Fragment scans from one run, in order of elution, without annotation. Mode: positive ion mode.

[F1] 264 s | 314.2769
{"peak_mz": [93.0661, 133.0629, 137.0924, 139.1143, 149.0606, 150.0631, 155.1064, 157.0902, 175.0956, 230.1159, 248.2367, 271.2570, 276.2019, 277.2123, 278.2465, 279.2461, 294.2121, 294.2354], "intensity": [6, 6, 8, 9, 100, 16, 7, 9, 7, 6, 11, 9, 8, 16, 76, 27, 7, 13]}

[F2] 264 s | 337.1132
{"peak_mz": [133.0996, 138.0937, 139.1167, 158.0536, 176.0716, 185.0637, 188.1111, 195.0574, 207.1014, 226.1098, 230.1672, 239.2446, 268.0311, 273.0842, 274.0478, 303.1148, 335.1909, 335.2160], "intensity": [48, 48, 67, 42, 42, 54, 44, 42, 48, 50, 44, 60, 46, 48, 46, 52, 100, 67]}

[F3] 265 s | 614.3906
{"peak_mz": [93.0687, 127.0406, 135.1144, 157.1240, 163.0605, 203.0523, 219.2086, 237.2237, 255.2317, 256.2356, 257.2365, 273.2411, 274.2478, 293.1801, 311.1924, 325.1156, 435.2977, 614.3837], "intensity": [8, 12, 10, 9, 31, 7, 7, 10, 100, 28, 11, 45, 9, 8, 9, 7, 10, 7]}

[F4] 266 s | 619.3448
{"peak_mz": [173.1308, 193.0493, 203.0495, 211.0922, 290.1534, 302.2666, 338.1063, 351.2148, 365.1338, 366.1682, 385.1884, 434.7563, 446.5265, 457.2809, 483.5234, 599.5371, 601.3355, 617.3209], "intensity": [42, 42, 41, 44, 42, 56, 58, 52, 53, 59, 56, 42, 45, 84, 45, 100, 59, 53]}

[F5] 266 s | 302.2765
{"peak_mz": [107.0795, 108.0797, 109.1004, 192.0780, 198.0838, 201.1640, 229.2029, 230.1552, 236.2355, 237.2374, 248.2394, 249.2190, 257.1952, 264.2368, 266.2468, 267.2500, 284.2583, 287.1906], "intensity": [6, 6, 5, 5, 6, 5, 5, 5, 23, 11, 9, 6, 5, 11, 100, 23, 12, 6]}

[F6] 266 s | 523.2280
{"peak_mz": [105.0705, 136.0706, 155.0844, 181.1141, 189.1298, 193.1584, 240.1281, 262.1649, 265.1028, 311.1854, 329.1834, 395.7592, 477.2347, 489.3692, 498.5435, 520.2905, 521.2920, 521.3422], "intensity": [30, 30, 30, 28, 36, 41, 32, 49, 28, 28, 28, 31, 40, 28, 31, 34, 33, 100]}

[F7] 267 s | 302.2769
{"peak_mz": [109.1044, 148.0988, 183.1731, 200.1969, 236.2368, 237.2351, 238.1478, 238.2603, 246.2197, 248.2360, 249.2207, 264.2336, 266.2484, 267.2505, 268.2548, 284.2555], "intensity": [2, 2, 6, 4, 17, 2, 2, 3, 3, 3, 4, 6, 100, 18, 2, 11]}

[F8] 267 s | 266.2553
{"peak_mz": [95.0511, 105.0685, 107.0720, 107.0877, 113.0407, 116.0498, 123.1158, 135.0797, 135.1144, 149.1314, 155.1473, 163.0724, 197.0062, 207.0928, 227.0316, 246.0960, 247.1609, 264.2281], "intensity": [62, 72, 62, 64, 69, 56, 62, 59, 54, 62, 56, 64, 59, 59, 62, 59, 56, 100]}

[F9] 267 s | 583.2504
{"peak_mz": [95.0490, 124.0774, 133.0858, 145.0943, 158.1061, 177.1156, 189.1297, 235.1319, 302.2725, 345.1596, 348.1806, 365.1357, 381.2313, 452.2759, 504.1531, 523.2097, 580.3685, 581.3518], "intensity": [31, 28, 39, 28, 28, 29, 39, 28, 40, 32, 29, 52, 40, 34, 30, 34, 31, 100]}

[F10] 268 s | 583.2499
{"peak_mz": [116.0648, 128.0692, 143.0840, 146.0924, 147.0963, 177.1128, 191.0900, 199.1246, 227.1515, 241.1490, 267.1574, 279.1581, 365.1347, 467.2404, 489.2285, 523.2199, 581.3210, 581.3566], "intensity": [41, 49, 66, 43, 41, 61, 48, 82, 52, 44, 56, 51, 46, 44, 43, 100, 56, 84]}

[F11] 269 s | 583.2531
{"peak_mz": [102.0696, 128.0633, 143.0823, 177.1119, 221.0525, 225.1749, 237.1057, 241.8165, 249.1539, 261.1098, 343.1825, 376.2087, 414.2655, 516.5508, 580.3596, 581.2366, 581.3224, 581.3685], "intensity": [45, 57, 59, 42, 35, 43, 38, 45, 41, 36, 55, 38, 35, 36, 100, 58, 51, 55]}

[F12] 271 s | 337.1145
{"peak_mz": [114.0345, 127.1102, 129.0552, 133.1020, 163.1131, 173.0916, 173.1361, 197.0091, 209.0720, 219.0881, 225.0735, 231.1669, 244.0853, 293.1724, 317.2904, 320.2049, 335.1952, 335.2182], "intensity": [34, 34, 34, 37, 34, 33, 40, 36, 36, 39, 46, 33, 34, 34, 36, 36, 49, 100]}

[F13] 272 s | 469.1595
{"peak_mz": [138.0377, 146.0949, 153.0199, 179.0091, 189.0971, 192.0726, 233.0767, 260.1118, 261.1104, 277.1674, 289.1335, 293.1732, 331.2034, 334.1046, 337.1135, 346.2024, 371.0817, 467.2393], "intensity": [22, 25, 21, 22, 26, 23, 37, 26, 100, 24, 26, 23, 21, 26, 28, 21, 22, 32]}

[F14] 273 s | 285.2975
{"peak_mz": [106.0868, 107.0487, 113.0582, 120.0595, 157.1101, 174.0346, 176.0761, 178.1799, 187.0573, 205.9442, 227.0616, 228.1656, 231.1185, 237.0354, 240.2303, 243.2410, 265.1288, 267.2057], "intensity": [42, 25, 61, 21, 25, 21, 23, 26, 22, 26, 23, 23, 27, 22, 100, 43, 24, 23]}

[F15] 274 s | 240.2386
{"peak_mz": [88.9621, 93.0495, 105.0334, 123.1202, 139.1144, 147.1108, 161.0903, 163.0740, 164.0791, 167.0833, 171.0337, 183.1745, 192.1332, 195.0047, 197.0230, 200.1219, 219.0497, 238.1663], "intensity": [8, 8, 83, 14, 8, 9, 9, 100, 19, 8, 9, 36, 9, 10, 9, 10, 9, 8]}

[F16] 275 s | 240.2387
{"peak_mz": [95.0841, 105.0340, 106.0389, 123.0452, 123.0805, 139.1097, 153.0936, 162.1318, 163.0751, 164.0817, 165.1101, 170.9869, 181.1222, 184.0886, 203.1499, 223.1670, 231.1366, 238.0896], "intensity": [9, 55, 12, 8, 7, 7, 7, 7, 100, 16, 7, 7, 8, 7, 7, 12, 10, 8]}

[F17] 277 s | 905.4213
{"peak_mz": [141.0889, 155.0703, 157.1075, 401.2404, 473.1946, 544.2562, 547.3097, 552.9201, 573.3125, 601.2511, 650.3052, 673.3011, 689.3089, 759.3357, 777.3515, 839.6819, 901.4412, 902.4514], "intensity": [37, 93, 37, 49, 76, 50, 39, 40, 56, 46, 40, 49, 100, 44, 70, 47, 87, 60]}

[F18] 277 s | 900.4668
{"peak_mz": [109.0679, 111.0478, 119.0853, 155.0718, 156.0773, 173.0811, 209.0832, 217.1082, 360.6716, 433.0577, 433.2047, 451.2317, 477.2230, 641.3850, 671.2732, 698.1421, 865.4005, 883.4189], "intensity": [28, 52, 29, 100, 31, 60, 28, 38, 30, 30, 54, 39, 35, 29, 42, 38, 55, 40]}

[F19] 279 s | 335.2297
{"peak_mz": [105.0351, 149.0575, 150.0635, 151.0924, 155.1546, 189.1295, 198.0567, 204.9748, 221.1380, 236.0869, 239.9707, 245.1328, 265.9936, 286.1331, 297.1859, 305.1951, 326.1991, 333.1655], "intensity": [75, 100, 62, 38, 38, 38, 35, 36, 36, 38, 41, 40, 41, 41, 36, 43, 38, 44]}

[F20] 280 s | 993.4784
{"peak_mz": [97.0660, 110.9762, 157.1049, 197.1080, 217.1066, 251.1213, 262.1323, 446.7737, 473.2093, 573.8264, 585.3292, 689.3105, 705.0938, 731.9018, 760.3314, 905.4100, 989.4763, 990.5127], "intensity": [100, 53, 51, 61, 82, 78, 73, 51, 69, 51, 82, 61, 51, 51, 90, 76, 61, 61]}

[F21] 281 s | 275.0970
{"peak_mz": [97.1045, 105.0346, 109.1031, 116.9961, 120.9935, 128.9458, 139.0742, 141.0934, 161.1304, 164.0817, 171.1139, 207.1811, 213.0521, 254.1457, 257.0800, 257.2458, 267.1491, 273.1871], "intensity": [44, 31, 33, 27, 29, 34, 40, 34, 33, 34, 30, 30, 27, 47, 30, 29, 36, 100]}

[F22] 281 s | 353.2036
{"peak_mz": [105.0336, 129.0655, 192.1135, 200.0344, 202.0643, 223.0372, 224.0480, 235.1322, 248.0741, 279.1033, 284.1989, 290.0580, 291.1800, 319.2727, 331.2062, 335.2301, 341.6585, 351.2137], "intensity": [44, 44, 48, 44, 44, 48, 42, 60, 44, 52, 42, 56, 50, 44, 42, 75, 46, 100]}

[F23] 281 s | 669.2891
{"peak_mz": [99.0725, 119.0852, 121.0657, 131.0838, 141.0698, 157.0974, 192.0915, 272.0562, 329.1215, 349.1899, 353.1921, 359.1900, 365.1275, 402.0848, 459.0578, 633.3926, 666.4045, 667.4162], "intensity": [64, 57, 96, 94, 100, 66, 57, 62, 64, 79, 72, 64, 62, 60, 60, 77, 64, 60]}

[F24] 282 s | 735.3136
{"peak_mz": [323.2107, 353.8724, 372.1694, 373.9476, 405.2145, 471.2712, 473.1949, 479.0382, 505.3077, 542.3246, 559.8328, 561.1321, 658.3242, 691.2972, 692.3188, 715.3073, 733.3143, 733.3740], "intensity": [64, 64, 69, 67, 86, 67, 95, 76, 69, 88, 74, 67, 69, 83, 81, 100, 79, 79]}

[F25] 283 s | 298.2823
{"peak_mz": [93.0525, 108.0814, 152.1427, 197.1959, 199.2029, 239.0843, 250.2517, 251.2518, 257.2447, 262.2532, 268.2611, 269.2647, 271.0831, 278.2428, 280.2007, 280.2630, 281.1375, 281.2668], "intensity": [4, 5, 4, 4, 5, 4, 12, 11, 9, 6, 8, 4, 4, 10, 4, 100, 4, 24]}

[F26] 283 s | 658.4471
{"peak_mz": [118.0805, 121.0286, 133.0650, 145.1001, 168.1050, 177.1195, 235.1682, 235.2414, 278.2413, 280.2602, 298.2729, 299.2791, 316.2834, 317.2822, 331.1940, 419.2382, 442.7732, 484.2225], "intensity": [11, 10, 10, 14, 10, 10, 10, 10, 16, 50, 30, 18, 100, 31, 11, 12, 11, 10]}

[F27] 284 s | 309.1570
{"peak_mz": [102.0434, 107.0480, 119.0479, 133.0652, 137.0578, 142.0801, 147.0445, 153.0712, 162.0651, 179.0847, 192.0675, 207.0826, 235.0756, 236.0761, 255.0995, 267.1006, 277.1241, 291.1918], "intensity": [29, 47, 34, 60, 100, 30, 47, 30, 73, 36, 39, 31, 49, 34, 40, 81, 40, 33]}

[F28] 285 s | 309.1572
{"peak_mz": [102.0454, 107.0499, 115.0527, 133.0632, 137.0583, 147.0433, 147.0801, 157.0638, 161.0592, 162.0674, 173.0939, 229.0877, 235.0743, 249.1279, 255.1041, 267.0997, 277.1224, 278.1225], "intensity": [47, 58, 53, 100, 84, 72, 38, 39, 60, 75, 38, 44, 86, 55, 71, 74, 70, 38]}

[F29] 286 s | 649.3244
{"peak_mz": [101.0575, 111.0446, 113.0590, 127.0766, 155.0702, 156.0725, 173.0807, 199.0982, 217.1051, 218.1092, 261.1355, 337.1021, 344.1292, 365.1305, 433.2118, 561.2630, 605.2802, 606.2825], "intensity": [9, 33, 12, 22, 100, 9, 13, 5, 23, 9, 6, 8, 5, 6, 6, 7, 15, 6]}

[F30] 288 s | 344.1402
{"peak_mz": [105.0328, 106.0404, 111.0436, 145.0169, 155.0712, 159.0623, 163.0271, 163.0750, 164.0791, 165.0828, 181.0618, 251.0810, 255.0553, 271.2794, 273.0649, 274.0630, 291.0725, 309.2059], "intensity": [47, 12, 16, 39, 52, 13, 18, 100, 29, 16, 18, 63, 27, 14, 67, 15, 13, 15]}

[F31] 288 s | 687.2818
{"peak_mz": [105.0683, 171.9838, 217.0879, 220.1189, 289.1681, 295.1174, 367.2108, 374.8209, 404.2967, 412.8979, 425.2392, 485.9696, 529.3176, 585.5167, 598.5163, 645.3839, 649.2928, 685.3165], "intensity": [83, 77, 77, 77, 83, 77, 77, 77, 77, 93, 87, 83, 87, 100, 83, 93, 90, 87]}

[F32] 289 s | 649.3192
{"peak_mz": [111.0436, 155.0668, 173.0795, 173.1383, 217.1086, 267.1523, 335.2208, 337.1058, 338.1102, 365.1421, 408.2054, 467.2216, 561.2290, 605.2814, 606.2732, 615.6977, 646.3288, 647.3953], "intensity": [51, 79, 45, 17, 34, 21, 43, 100, 22, 20, 17, 16, 16, 21, 15, 15, 15, 16]}

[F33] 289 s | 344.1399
{"peak_mz": [105.0327, 106.0377, 163.0750, 164.0770, 165.0849, 239.1211, 240.2304, 251.0729, 255.1579, 255.2278, 273.0617, 278.2170, 284.1050, 291.1944, 310.2070, 311.2374, 325.1726, 344.1349], "intensity": [31, 6, 100, 10, 7, 6, 11, 6, 6, 6, 10, 6, 6, 6, 10, 6, 6, 21]}

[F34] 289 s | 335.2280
{"peak_mz": [105.0357, 142.0800, 143.0011, 149.0586, 153.0908, 167.1112, 175.1166, 196.0859, 224.9149, 226.1123, 277.1435, 301.2063, 307.0526, 316.2828, 318.2892, 319.1938, 333.1341, 333.2087], "intensity": [49, 57, 47, 70, 55, 53, 47, 49, 47, 57, 47, 53, 47, 100, 47, 47, 81, 57]}

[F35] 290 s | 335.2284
{"peak_mz": [91.0577, 104.0740, 117.0650, 121.0373, 132.0828, 149.0595, 150.0623, 160.9966, 192.0997, 195.1654, 214.1302, 222.9155, 259.1660, 273.0902, 288.2281, 299.2886, 316.2874, 333.2028], "intensity": [22, 24, 36, 23, 26, 43, 100, 27, 22, 23, 22, 23, 23, 24, 23, 24, 68, 45]}

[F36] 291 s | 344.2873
{"peak_mz": [105.0339, 115.0853, 129.0949, 143.0820, 149.0584, 163.0753, 164.0762, 168.1514, 231.1272, 246.1207, 273.1838, 285.2018, 291.1885, 293.2087, 307.1890, 309.2017, 311.2190, 335.1442], "intensity": [53, 7, 8, 8, 11, 100, 30, 7, 9, 8, 11, 15, 9, 17, 8, 10, 14, 8]}

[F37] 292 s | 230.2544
{"peak_mz": [105.0324, 149.0571, 151.0728, 160.9891, 167.1113, 171.1270, 177.1698, 178.0973, 182.1053, 183.0349, 186.0683, 187.1358, 191.1694, 209.1032, 212.2396, 214.2438, 228.2387, 228.2700], "intensity": [100, 32, 19, 21, 22, 19, 19, 21, 18, 18, 25, 22, 18, 22, 46, 21, 40, 18]}

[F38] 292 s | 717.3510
{"peak_mz": [107.0814, 131.0827, 149.0608, 185.0943, 258.1012, 284.2157, 361.7218, 391.2068, 393.2073, 398.7189, 403.1941, 472.7737, 557.2765, 590.2077, 594.3063, 635.3108, 650.0143, 661.8901], "intensity": [65, 70, 70, 76, 73, 81, 73, 100, 68, 73, 65, 65, 70, 70, 68, 73, 68, 73]}

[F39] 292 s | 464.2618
{"peak_mz": [105.0690, 117.0725, 122.0852, 147.1163, 148.1287, 207.1353, 208.1497, 225.1477, 227.1451, 245.1452, 267.1598, 280.0975, 313.1206, 327.1762, 387.2052, 388.2041, 445.3165, 464.2628], "intensity": [25, 10, 9, 100, 8, 15, 8, 9, 8, 8, 23, 8, 8, 8, 54, 22, 9, 11]}

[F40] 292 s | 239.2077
{"peak_mz": [91.0558, 95.0926, 105.0332, 106.0357, 107.0896, 140.1150, 147.0069, 152.1181, 153.0982, 163.0755, 164.0808, 179.1005, 179.1790, 181.0576, 186.0873, 193.1871, 220.0216, 237.1941], "intensity": [15, 9, 68, 8, 7, 8, 8, 7, 8, 100, 9, 8, 7, 8, 7, 9, 7, 9]}

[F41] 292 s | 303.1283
{"peak_mz": [113.0602, 141.0988, 151.1657, 167.1421, 183.1452, 186.1036, 196.9696, 242.0202, 246.1487, 250.2597, 252.1085, 256.2647, 268.2032, 268.2652, 283.1139, 286.2752, 293.1479, 294.1497], "intensity": [27, 30, 28, 33, 27, 30, 28, 27, 34, 29, 29, 67, 28, 37, 30, 100, 33, 29]}

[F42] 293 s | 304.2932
{"peak_mz": [107.0856, 113.0621, 118.0869, 122.0789, 153.0932, 179.1390, 191.1066, 200.0709, 207.1038, 256.2627, 257.2687, 268.2620, 269.2681, 286.2708, 287.1462, 287.2760, 288.2710, 294.1393], "intensity": [19, 21, 35, 33, 19, 21, 23, 22, 20, 48, 36, 78, 20, 100, 20, 23, 33, 20]}

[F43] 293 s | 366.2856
{"peak_mz": [91.0520, 93.0436, 96.0616, 106.0386, 107.0854, 110.0702, 121.1007, 138.0630, 156.0732, 195.0959, 233.0597, 241.1393, 267.0613, 279.1033, 279.1299, 279.1631, 308.8391, 364.2257], "intensity": [15, 15, 15, 15, 18, 100, 15, 15, 34, 15, 16, 17, 17, 15, 19, 19, 17, 18]}

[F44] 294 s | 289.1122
{"peak_mz": [133.0993, 145.1204, 149.0947, 157.0998, 169.1189, 175.1508, 177.0930, 185.1608, 210.1135, 228.1831, 229.1181, 235.1711, 236.1754, 244.1406, 251.1224, 270.2716, 282.1444, 287.1529], "intensity": [51, 54, 59, 62, 64, 54, 62, 54, 56, 62, 72, 74, 56, 59, 54, 100, 59, 54]}

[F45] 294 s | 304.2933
{"peak_mz": [107.0834, 113.0595, 119.0873, 121.0701, 127.1144, 132.0827, 147.1274, 160.1349, 189.0200, 215.1236, 227.1960, 263.1343, 267.0906, 268.2650, 283.1272, 283.1707, 286.2722, 302.1429], "intensity": [44, 38, 53, 38, 82, 51, 40, 38, 38, 40, 40, 42, 42, 40, 47, 42, 100, 60]}

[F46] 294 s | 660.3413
{"peak_mz": [105.0344, 149.0598, 150.0632, 155.0711, 173.0817, 211.0943, 217.1073, 261.1356, 330.2977, 339.1535, 365.1561, 366.1611, 427.1896, 428.1892, 433.2065, 434.2120, 477.2351, 643.2951], "intensity": [20, 88, 23, 58, 14, 17, 14, 24, 17, 15, 17, 18, 29, 19, 100, 54, 25, 28]}

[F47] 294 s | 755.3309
{"peak_mz": [94.0745, 121.0613, 123.0806, 131.0587, 141.0693, 143.0867, 195.1180, 207.1181, 211.1438, 297.9471, 399.2072, 455.1971, 466.7668, 527.3019, 543.3066, 575.2388, 586.8453, 614.2972], "intensity": [54, 54, 54, 54, 87, 80, 100, 93, 57, 59, 70, 91, 63, 65, 61, 67, 63, 59]}

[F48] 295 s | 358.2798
{"peak_mz": [105.0324, 106.0796, 115.0834, 117.0671, 125.0971, 135.0841, 159.0322, 159.0749, 163.0752, 191.1033, 285.1046, 297.2074, 341.1992, 341.2435, 343.2517, 347.2048, 356.1652, 356.2832], "intensity": [33, 8, 7, 8, 7, 7, 8, 36, 100, 8, 7, 12, 8, 23, 8, 8, 10, 11]}

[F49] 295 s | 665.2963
{"peak_mz": [130.0681, 149.0576, 243.1494, 245.1576, 337.1060, 338.1082, 365.1435, 366.1422, 404.0528, 452.1803, 452.8165, 467.2276, 467.3083, 475.2550, 543.2324, 663.3300, 663.3655, 663.4012], "intensity": [45, 67, 53, 93, 53, 65, 100, 52, 58, 55, 47, 85, 45, 57, 53, 55, 72, 62]}

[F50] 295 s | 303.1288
{"peak_mz": [109.1010, 113.0579, 119.0201, 131.0701, 137.0603, 163.8373, 175.0719, 188.0944, 194.0448, 201.1072, 203.1058, 215.1498, 232.1136, 243.2280, 250.1925, 269.1842, 281.8806, 287.2068], "intensity": [24, 28, 24, 28, 31, 24, 26, 27, 30, 29, 30, 27, 34, 27, 26, 29, 27, 100]}

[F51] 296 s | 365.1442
{"peak_mz": [106.0632, 107.0848, 133.0741, 147.0598, 152.1082, 160.9890, 165.9642, 169.0497, 202.0981, 224.1283, 246.0986, 283.1472, 323.0897, 323.2105, 337.0942, 348.2528, 349.2570, 363.2045], "intensity": [19, 34, 17, 20, 20, 18, 18, 17, 17, 18, 18, 19, 19, 20, 21, 100, 52, 37]}

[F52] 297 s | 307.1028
{"peak_mz": [103.0137, 109.0678, 127.0681, 137.0964, 161.1303, 167.1343, 193.0544, 193.1213, 242.1747, 261.1897, 271.2138, 273.1810, 287.1798, 289.1751, 291.1964, 305.1149, 305.1694, 305.2095], "intensity": [48, 50, 62, 54, 94, 46, 52, 100, 48, 50, 52, 88, 52, 67, 81, 73, 85, 60]}

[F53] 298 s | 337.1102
{"peak_mz": [94.0744, 101.0794, 111.0767, 123.1067, 179.1096, 215.0389, 227.0640, 235.1009, 252.1494, 279.2294, 292.1613, 294.1802, 295.0883, 313.2048, 317.1974, 318.0373, 327.1475, 335.2221], "intensity": [26, 26, 31, 28, 29, 29, 30, 31, 28, 28, 33, 28, 31, 49, 34, 35, 30, 100]}

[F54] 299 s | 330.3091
{"peak_mz": [95.0877, 105.0333, 125.0954, 142.1630, 149.0603, 155.1074, 167.1112, 187.0922, 189.9862, 201.0536, 223.0966, 264.2703, 277.2461, 284.2658, 293.2203, 294.2788, 295.2249, 295.2834], "intensity": [9, 8, 9, 8, 100, 18, 8, 11, 8, 9, 9, 26, 12, 9, 13, 97, 10, 26]}

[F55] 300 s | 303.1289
{"peak_mz": [155.1098, 182.0676, 191.0676, 205.1112, 215.1118, 222.8412, 223.1411, 227.0700, 238.1136, 239.1641, 243.1013, 261.1065, 275.1411, 282.9164, 283.0334, 287.2054, 290.1663, 301.1397], "intensity": [8, 9, 8, 10, 9, 9, 8, 8, 8, 10, 9, 11, 8, 8, 8, 20, 9, 100]}

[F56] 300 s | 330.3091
{"peak_mz": [105.0329, 105.0682, 121.1007, 125.1033, 149.0598, 150.0674, 171.1007, 176.1020, 185.1120, 222.1234, 226.1003, 243.0388, 257.0766, 266.1100, 277.2151, 293.2095, 294.2773, 300.1236], "intensity": [20, 7, 6, 6, 100, 11, 13, 7, 6, 6, 6, 7, 6, 6, 7, 9, 29, 7]}

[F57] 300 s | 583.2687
{"peak_mz": [133.1039, 173.1277, 251.1242, 252.1399, 253.1481, 269.1417, 301.1384, 302.1456, 303.1191, 304.1250, 364.1915, 430.1901, 437.5042, 473.2240, 527.3611, 529.3997, 541.2737, 577.2987], "intensity": [7, 7, 9, 8, 8, 7, 15, 7, 100, 18, 8, 7, 9, 8, 8, 8, 7, 7]}

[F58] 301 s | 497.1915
{"peak_mz": [123.1133, 143.0843, 146.0560, 169.0497, 176.0757, 240.1076, 253.1608, 259.0877, 261.1090, 262.1136, 286.1833, 334.2018, 339.1389, 348.6995, 404.6565, 416.2378, 463.3185, 481.2950], "intensity": [17, 16, 17, 17, 16, 19, 17, 24, 100, 25, 16, 17, 19, 18, 17, 17, 36, 17]}

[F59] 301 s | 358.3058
{"peak_mz": [86.8774, 105.0334, 115.0812, 147.1177, 149.0971, 160.1223, 161.1354, 163.0742, 164.0775, 211.1004, 225.1147, 225.1445, 299.2237, 300.1649, 316.0299, 321.2030, 323.2213, 331.2097], "intensity": [8, 54, 7, 9, 7, 8, 7, 100, 13, 8, 8, 8, 19, 7, 7, 7, 11, 11]}

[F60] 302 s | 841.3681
{"peak_mz": [91.0536, 135.0826, 167.0881, 169.0945, 183.0783, 211.1178, 221.1296, 226.1482, 262.0678, 279.1809, 416.0432, 417.2405, 481.2091, 483.8154, 573.3166, 683.0143, 756.3087, 761.3558], "intensity": [51, 100, 62, 87, 51, 62, 56, 53, 56, 53, 58, 62, 73, 56, 53, 60, 69, 53]}

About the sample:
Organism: Homo sapiens
Mass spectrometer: maXis
Study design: Skin swabs from two human subjects were collected over a grid of body sites and time points to map molecules across the skin surface. Beauty products, chemical standards, cosmetic ingredients, human cells and microbe extracts were run as references for molecular networking.
Material: skin swab
Project: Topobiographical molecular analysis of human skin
